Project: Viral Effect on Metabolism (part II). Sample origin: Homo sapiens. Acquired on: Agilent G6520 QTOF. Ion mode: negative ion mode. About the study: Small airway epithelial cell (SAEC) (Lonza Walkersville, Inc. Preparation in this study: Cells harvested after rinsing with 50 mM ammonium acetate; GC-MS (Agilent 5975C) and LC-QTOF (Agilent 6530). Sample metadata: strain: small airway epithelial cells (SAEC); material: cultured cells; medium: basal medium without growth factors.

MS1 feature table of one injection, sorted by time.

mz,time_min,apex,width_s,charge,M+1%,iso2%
432.261,0.14,1.2e3,17,-,-,-
132.995,0.24,1.6e3,8,-,-,-
327.014,0.27,1.9e3,26,-,-,-
210.923,0.30,1.2e3,10,-,-,-
416.267,0.32,1.4e3,75,-,-,-
116.998,0.35,1.1e3,64,-,-,-
397.136,0.35,1.1e3,34,-,-,-
334.141,0.37,1.2e3,11,-,-,-
325.183,0.39,1.5e3,24,-,-,-
196.997,0.39,1.2e3,11,-,-,-
307.012,0.52,2.1e3,54,-,-,-
339.200,0.52,1.2e3,17,-,-,-
430.978,0.55,1.2e3,8,-,-,-
265.029,0.60,1.1e3,8,-,-,-
447.271,0.64,1.2e3,75,-,-,-
265.026,0.65,1.3e3,83,-,-,-
196.997,0.79,1.3e3,34,-,-,-
289.075,0.80,1.3e3,10,-,-,-
461.297,0.80,1.1e3,11,-,-,-
271.020,0.84,1.6e3,12,-,-,-
235.041,0.84,1.2e3,13,-,-,-
383.123,0.85,1.1e3,21,-,-,-
248.052,0.87,2.1e3,53,-,-,-
269.043,0.87,1.8e3,106,-,-,-
397.135,0.90,1.1e3,40,-,-,-
352.037,0.95,1.5e3,44,-,-,-
230.990,1.00,3.6e3,54,-,-,-
244.985,1.02,1.1e3,26,-,-,-
291.101,1.04,1.5e3,26,-,-,-
263.042,1.07,2.6e3,59,-,-,-
327.016,1.07,1.8e3,50,-,-,-
237.092,1.07,1.2e3,18,-,-,-
276.049,1.10,1.3e3,52,-,-,-
263.103,1.10,1.3e3,11,-,-,-
196.994,1.10,1.2e3,18,-,-,-
210.920,1.10,1.1e3,20,-,-,-
316.064,1.10,1.1e3,29,-,-,-
208.935,1.14,1.5e3,69,-,-,-
263.046,1.15,2.1e3,7,-,-,-
183.007,1.15,1.5e3,49,-,-,-
